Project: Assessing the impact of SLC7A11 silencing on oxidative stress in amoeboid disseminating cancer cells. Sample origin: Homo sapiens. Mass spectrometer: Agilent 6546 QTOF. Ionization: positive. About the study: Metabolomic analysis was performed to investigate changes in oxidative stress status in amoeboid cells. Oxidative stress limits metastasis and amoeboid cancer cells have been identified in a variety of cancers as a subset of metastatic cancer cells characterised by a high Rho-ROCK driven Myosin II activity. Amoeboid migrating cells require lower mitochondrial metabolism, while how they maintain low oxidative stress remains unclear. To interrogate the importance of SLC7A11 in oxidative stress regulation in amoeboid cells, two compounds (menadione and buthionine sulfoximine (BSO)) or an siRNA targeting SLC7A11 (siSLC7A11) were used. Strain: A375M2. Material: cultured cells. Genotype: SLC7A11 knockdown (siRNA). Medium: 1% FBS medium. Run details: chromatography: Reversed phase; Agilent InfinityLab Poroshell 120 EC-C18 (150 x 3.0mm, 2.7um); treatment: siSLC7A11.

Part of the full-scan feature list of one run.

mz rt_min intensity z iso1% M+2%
340.647 16.98 4.8e3 3 41 -
547.352 17.01 5.6e3 - - -
369.185 17.03 8.3e3 - - -
209.151 17.03 5.1e3 - - -
298.307 17.06 6.5e3 - - -
105.953 17.06 6.5e3 - - -
343.329 17.06 6.3e3 - - -
449.145 17.08 1.4e4 1 35 -
365.311 17.08 1.2e4 - - -
371.324 17.08 1.0e4 1 38 -
490.358 17.08 9.2e3 - - -
277.176 17.08 7.1e3 - - -
316.319 17.08 6.1e3 - - -
773.268 17.08 4.7e3 - - -
587.300 17.10 6.5e3 1 51 -
372.308 17.10 4.8e3 - - -
515.352 17.11 6.6e3 1 37 -
338.260 17.11 5.7e3 - - -
306.317 17.13 1.3e4 - - -
513.263 17.13 9.4e3 1 32 -
304.504 17.13 7.5e3 - - -
416.349 17.15 5.6e3 - - -
515.355 17.15 4.9e3 1 50 -
258.277 17.18 2.4e4 1 21 -
287.084 17.18 1.4e4 - - -
456.196 17.18 8.2e3 1 33 -
380.253 17.18 6.1e3 - - -
311.304 17.20 1.1e4 - - -
898.316 17.20 5.7e3 1 40 -
529.202 17.20 4.7e3 - - -
319.056 17.23 1.7e4 1 17 17
118.085 17.23 5.0e3 - - -
179.105 17.23 4.7e3 - - -
507.196 17.25 1.0e4 1 33 -
423.196 17.25 5.8e3 - - -
315.154 17.25 5.5e3 - - -
430.340 17.25 5.0e3 - - -
426.366 17.26 1.6e4 1 32 -
448.348 17.26 8.9e3 1 28 -
256.298 17.28 1.1e4 1 24 -
261.143 17.28 4.7e3 - - -
951.593 17.30 1.9e4 1 68 30
412.350 17.30 1.1e4 - - -
867.366 17.30 6.5e3 - - -
827.465 17.31 2.0e4 1 63 18
415.208 17.31 1.2e4 - - -
293.293 17.33 9.2e3 - - -
359.144 17.36 1.4e4 1 23 -
103.955 17.36 1.2e4 - - -
391.327 17.36 9.9e3 1 31 -
305.170 17.36 9.0e3 1 33 -
308.292 17.36 6.1e3 - - -
443.331 17.36 5.8e3 1 37 -
355.365 17.36 4.9e3 - - -
617.245 17.38 1.1e4 1 41 -
450.305 17.38 4.8e3 - - -
353.349 17.38 4.8e3 - - -
220.205 17.38 4.8e3 - - -
475.321 17.40 1.2e4 1 34 -
824.603 17.40 7.2e3 1 63 -
217.103 17.40 6.4e3 - - -
317.293 17.40 5.4e3 - - -
944.666 17.40 5.1e3 - - -
418.878 17.40 5.0e3 - - -
327.175 17.41 1.0e4 - - -
329.134 17.43 1.6e4 1 22 -
429.185 17.43 6.9e3 - - -
335.099 17.43 4.9e3 - - -
409.340 17.45 1.1e4 - - -
251.124 17.45 6.3e3 - - -
410.371 17.45 5.3e3 - - -
555.393 17.46 9.7e3 - - -
256.298 17.46 8.3e3 - - -
113.059 17.46 6.6e3 - - -
249.155 17.46 6.0e3 - - -
334.308 17.46 4.9e3 - - -
433.340 17.48 1.7e4 1 37 -
393.149 17.48 1.2e4 1 28 -
295.188 17.48 6.8e3 - - -
241.142 17.50 2.1e4 1 13 -
331.166 17.50 1.7e4 1 21 -
135.079 17.50 1.6e4 - - -
269.136 17.50 1.5e4 1 16 -
107.085 17.50 1.3e4 - - -
163.074 17.50 1.1e4 - - -
209.116 17.50 9.2e3 - - -
339.152 17.50 8.6e3 1 28 -
345.182 17.50 6.8e3 - - -
367.164 17.50 5.6e3 - - -
181.121 17.51 9.3e3 - - -
195.100 17.51 5.2e3 - - -
371.273 17.51 4.8e3 - - -
490.287 17.53 1.1e4 1 38 -
359.144 17.53 8.9e3 1 31 -
349.180 17.53 6.4e3 1 30 -
329.227 17.53 5.8e3 - - -
468.305 17.55 1.3e4 1 27 -
325.320 17.55 6.2e3 - - -
547.343 17.55 5.3e3 1 51 -
417.141 17.56 1.6e4 1 29 -
337.319 17.56 5.5e3 - - -
325.094 17.56 5.3e3 - - -
546.277 17.56 5.0e3 - - -
524.295 17.56 4.8e3 1 54 -
555.384 17.58 1.3e4 - - -
305.282 17.58 1.1e4 - - -
529.353 17.58 8.7e3 1 35 -
963.498 17.60 1.1e4 1 52 20
427.170 17.60 9.3e3 - - -
351.176 17.60 8.0e3 1 21 -
493.244 17.60 7.2e3 2 58 -
482.358 17.60 5.7e3 1 43 -
504.339 17.60 5.5e3 - - -
425.153 17.60 5.4e3 - - -
355.280 17.60 5.2e3 - - -
353.350 17.61 1.4e4 1 25 -
194.116 17.61 1.0e4 - - -
412.200 17.61 9.4e3 - - -
335.217 17.63 7.6e3 1 26 -
471.233 17.65 8.2e3 2 48 -
343.149 17.65 6.5e3 - - -
349.180 17.65 5.6e3 - - -
556.373 17.65 5.6e3 - - -
495.216 17.65 5.0e3 - - -
319.309 17.66 1.0e4 - - -
307.074 17.66 1.0e4 - - -
449.145 17.68 8.9e3 1 44 -
391.329 17.68 7.0e3 1 28 -
285.093 17.68 5.6e3 - - -
318.313 17.70 1.9e4 - - -
771.515 17.70 1.5e4 1 59 14
647.387 17.70 1.5e4 1 40 14
235.131 17.70 1.3e4 - - -
913.547 17.70 1.3e4 1 55 33
377.164 17.70 6.8e3 - - -
273.087 17.70 6.4e3 - - -
415.120 17.70 5.9e3 - - -
789.419 17.71 1.1e4 1 70 -
355.300 17.71 5.2e3 - - -
379.164 17.71 4.8e3 - - -
281.293 17.73 1.2e4 1 23 -
371.144 17.73 7.3e3 - - -
280.298 17.75 7.9e3 - - -
595.282 17.75 5.8e3 - - -
357.184 17.75 5.8e3 - - -
314.282 17.76 4.9e3 - - -
451.191 17.78 1.5e4 1 21 -
249.108 17.78 1.2e4 1 28 -
299.100 17.78 8.1e3 - - -
623.312 17.80 1.3e4 1 39 -
307.222 17.80 7.7e3 1 28 -
357.165 17.80 5.4e3 - - -
590.452 17.80 5.1e3 - - -
539.206 17.81 2.4e4 1 33 -
555.375 17.81 1.6e4 1 35 14
423.196 17.81 1.1e4 1 43 -
331.128 17.81 4.9e3 - - -
555.180 17.81 4.7e3 - - -
342.371 17.83 1.5e4 1 23 -
310.233 17.83 1.4e4 - - -
315.154 17.83 1.3e4 1 25 -
288.251 17.83 5.2e3 - - -
700.509 17.83 4.9e3 1 51 -
496.387 17.85 5.1e3 - - -
570.363 17.86 9.4e3 - - -
417.279 17.86 6.6e3 - - -
407.165 17.88 1.7e4 1 26 -
682.351 17.88 6.1e3 1 67 -
415.299 17.88 5.5e3 1 31 -
945.670 17.88 4.8e3 - - -
285.202 17.90 8.7e3 - - -
373.253 17.90 8.0e3 - - -
555.367 17.91 1.9e4 1 36 -
329.228 17.91 8.9e3 - - -
363.139 17.91 5.7e3 - - -
332.329 17.93 1.1e4 - - -
645.294 17.93 9.3e3 - - -
590.453 17.93 5.0e3 - - -
555.387 17.95 1.7e4 - - -
583.268 17.95 8.1e3 1 37 -
569.380 17.95 5.5e3 - - -
609.330 17.95 4.9e3 - - -
945.658 17.96 6.6e3 - - -
507.216 17.98 7.2e3 - - -
337.233 18.00 1.1e4 1 24 -
943.657 18.01 2.1e4 1 60 -
493.164 18.01 6.8e3 - - -
571.359 18.01 5.6e3 - - -
352.125 18.01 5.6e3 - - -
493.244 18.03 1.3e4 2 64 -
457.151 18.03 9.0e3 - - -
369.258 18.03 5.6e3 - - -
550.250 18.05 1.5e4 1 31 -
264.897 18.05 1.0e4 - - -
300.287 18.05 4.6e3 - - -
528.269 18.06 1.5e4 1 35 -
317.104 18.06 4.8e3 - - -
539.243 18.08 2.2e4 1 28 10
381.259 18.08 1.3e4 1 25 -
425.284 18.08 8.7e3 1 35 -
935.443 18.08 8.1e3 1 45 -
385.340 18.08 7.5e3 - - -
249.181 18.08 7.1e3 - - -
471.229 18.08 6.4e3 2 55 -
572.328 18.08 5.0e3 - - -
621.297 18.10 6.2e3 - - -
415.302 18.10 5.4e3 1 37 -
556.374 18.10 5.3e3 - - -
520.248 18.11 1.1e4 1 38 -
526.289 18.13 2.1e4 1 36 -
268.298 18.13 1.1e4 - - -
478.319 18.13 9.9e3 1 43 -
469.180 18.13 8.0e3 - - -
570.252 18.13 7.8e3 1 41 -
448.251 18.13 6.0e3 1 47 -
385.271 18.13 5.6e3 - - -
548.272 18.15 2.4e4 1 38 9
451.170 18.15 1.4e4 1 34 18
494.320 18.15 8.3e3 1 42 -
516.302 18.15 8.2e3 1 31 -
580.337 18.15 5.1e3 1 42 -
312.360 18.16 1.1e4 - - -
303.154 18.16 8.3e3 - - -
413.214 18.16 4.9e3 - - -
434.228 18.16 4.7e3 - - -
367.366 18.18 6.5e3 - - -
773.397 18.20 6.3e3 1 67 -
475.363 18.20 4.9e3 - - -
335.217 18.20 4.7e3 - - -
365.112 18.21 8.2e3 - - -
383.123 18.21 6.0e3 - - -
570.314 18.21 4.8e3 - - -
283.261 18.23 1.1e4 1 20 -
879.514 18.23 6.2e3 1 77 29
303.061 18.23 5.6e3 - - -
601.250 18.25 2.0e4 1 41 -
337.103 18.26 1.6e4 1 25 -
340.355 18.26 8.4e3 - - -
241.175 18.26 6.7e3 - - -
422.259 18.26 6.4e3 - - -
427.386 18.26 5.6e3 - - -
147.079 18.28 2.5e4 - - -
546.253 18.28 2.1e4 1 34 -
361.271 18.28 1.6e4 1 22 -
400.340 18.28 1.4e4 1 25 -
853.512 18.28 1.1e4 1 74 -
523.210 18.28 9.6e3 1 35 -
119.084 18.28 7.8e3 - - -
453.370 18.28 6.1e3 - - -
481.232 18.28 5.7e3 - - -
355.084 18.28 5.3e3 - - -
323.157 18.30 2.6e4 1 27 -
121.027 18.30 1.7e4 1 12 -
337.160 18.30 1.0e4 1 32 -
484.372 18.30 7.0e3 - - -
483.196 18.30 5.7e3 - - -
391.144 18.30 4.8e3 - - -
713.430 18.30 4.7e3 - - -
339.176 18.31 2.4e4 1 19 -
839.282 18.31 8.6e3 1 36 30
590.318 18.31 6.9e3 1 45 -
568.334 18.31 5.6e3 - - -
643.279 18.31 5.4e3 - - -
599.234 18.33 9.5e3 1 44 -
363.212 18.33 5.3e3 - - -
533.362 18.35 5.5e3 - - -
408.291 18.35 4.7e3 - - -
407.165 18.36 1.5e4 1 26 -
357.182 18.36 9.1e3 - - -
221.116 18.36 7.4e3 - - -
277.177 18.36 5.3e3 - - -
259.166 18.36 4.9e3 - - -
673.206 18.38 6.2e3 1 43 -
322.345 18.38 5.7e3 - - -
381.143 18.40 6.5e3 - - -
282.277 18.41 1.6e4 - - -
372.363 18.41 1.2e4 1 38 -
324.360 18.41 4.9e3 - - -
428.371 18.43 2.3e4 1 28 -
286.879 18.43 8.5e3 - - -
389.170 18.43 8.2e3 - - -
315.155 18.43 6.9e3 - - -
945.670 18.43 5.8e3 1 32 -
456.318 18.43 5.0e3 - - -
806.548 18.45 2.0e4 1 20 -
365.191 18.45 8.5e3 - - -
372.345 18.46 1.5e4 1 24 -
566.319 18.46 1.3e4 1 27 -
426.355 18.46 1.2e4 1 33 -
433.338 18.46 7.9e3 - - -
434.336 18.46 6.6e3 1 39 -
209.152 18.46 5.3e3 - - -
337.072 18.46 4.7e3 - - -
431.238 18.48 1.6e4 1 31 -
653.357 18.48 1.1e4 - - -
436.339 18.48 1.1e4 - - -
544.336 18.48 1.1e4 1 37 24
539.243 18.48 6.6e3 - - -
317.170 18.48 6.4e3 - - -
749.472 18.48 4.7e3 1 46 -
771.454 18.50 1.3e4 1 49 -
895.581 18.50 8.9e3 1 59 -
397.155 18.50 6.9e3 - - -
1069.783 18.50 5.6e3 1 51 -
480.342 18.51 7.1e3 - - -
324.360 18.51 6.8e3 - - -
1054.809 18.51 5.7e3 - - -
223.110 18.55 1.3e4 1 25 -
326.658 18.55 1.2e4 - - -
326.636 18.55 1.1e4 3 30 -
326.679 18.55 1.1e4 - - -
326.700 18.55 8.7e3 - - -
502.323 18.55 6.6e3 1 36 -
502.289 18.56 5.7e3 1 43 -
345.182 18.58 1.3e4 1 25 -
524.271 18.58 6.7e3 1 46 -
625.309 18.58 5.7e3 - - -
609.332 18.60 2.2e4 1 26 -
590.317 18.60 8.1e3 - - -
568.336 18.60 6.3e3 - - -
495.217 18.60 5.2e3 - - -
416.272 18.61 1.5e4 - - -
149.030 18.63 1.5e4 - - -
353.134 18.63 1.2e4 1 24 -
429.163 18.63 5.8e3 - - -
526.310 18.63 4.9e3 - - -
279.157 18.65 2.3e4 - - -
550.286 18.65 2.2e4 1 38 -
481.251 18.65 2.0e4 1 36 -
528.305 18.65 1.9e4 1 28 -
572.269 18.65 9.4e3 1 37 -
333.313 18.65 6.3e3 - - -
529.307 18.65 6.1e3 - - -
599.233 18.65 5.6e3 - - -
437.236 18.65 4.9e3 - - -
359.238 18.66 1.8e4 1 35 -
930.671 18.66 1.8e4 - - -
387.287 18.66 7.2e3 - - -
436.339 18.68 1.4e4 1 39 -
340.392 18.68 7.4e3 - - -
573.167 18.68 6.3e3 - - -
807.552 18.68 4.8e3 - - -
530.354 18.68 4.7e3 - - -
167.033 18.70 2.2e4 - - -
209.152 18.70 1.2e4 - - -
280.161 18.70 6.9e3 - - -
928.726 18.70 6.4e3 1 44 -
804.596 18.71 1.2e4 1 36 -
416.370 18.71 8.1e3 1 43 -
431.295 18.71 6.0e3 - - -
931.671 18.71 5.1e3 - - -
242.282 18.71 4.8e3 - - -
189.014 18.73 5.9e3 - - -
320.329 18.73 5.3e3 - - -
309.325 18.75 4.9e3 - - -
387.269 18.76 7.3e3 - - -
360.360 18.76 5.7e3 - - -
544.335 18.78 6.5e3 1 38 -
358.347 18.78 5.0e3 - - -
302.142 18.80 1.0e4 - - -
104.106 18.80 9.3e3 - - -
566.318 18.80 8.2e3 - - -
226.950 18.80 7.4e3 - - -
299.217 18.80 6.5e3 - - -
121.038 18.80 4.8e3 - - -
381.143 18.81 1.5e4 1 30 35
393.288 18.81 6.7e3 - - -
897.524 18.83 1.6e4 1 49 24
548.292 18.83 5.1e3 - - -
247.071 18.85 1.3e4 1 19 -
105.033 18.85 1.1e4 - - -
381.086 18.85 8.2e3 - - -
261.087 18.85 6.3e3 - - -
343.131 18.85 6.2e3 - - -
399.097 18.85 5.6e3 - - -
895.507 18.85 5.1e3 1 67 -
340.392 18.86 1.7e4 - - -
413.240 18.86 8.4e3 - - -
755.386 18.86 7.7e3 1 68 -
341.395 18.86 6.8e3 - - -
381.107 18.86 5.1e3 - - -
931.676 18.86 4.8e3 - - -
757.403 18.88 1.1e4 1 49 -
581.253 18.88 1.1e4 1 29 -
397.138 18.88 1.1e4 1 32 -
881.537 18.88 6.1e3 - - -
930.698 18.88 4.9e3 - - -
677.474 18.88 4.7e3 1 56 -
367.128 18.90 2.4e4 1 29 -
542.317 18.90 6.3e3 - - -
592.332 18.90 4.8e3 - - -
569.380 18.91 6.1e3 - - -
547.248 18.93 1.1e4 - - -
544.297 18.93 6.0e3 - - -
481.399 18.93 5.5e3 - - -
487.227 18.93 5.0e3 - - -
885.516 18.95 1.9e4 1 73 28
119.084 18.95 8.0e3 - - -
666.235 18.95 6.5e3 1 46 -
369.382 18.95 5.4e3 - - -
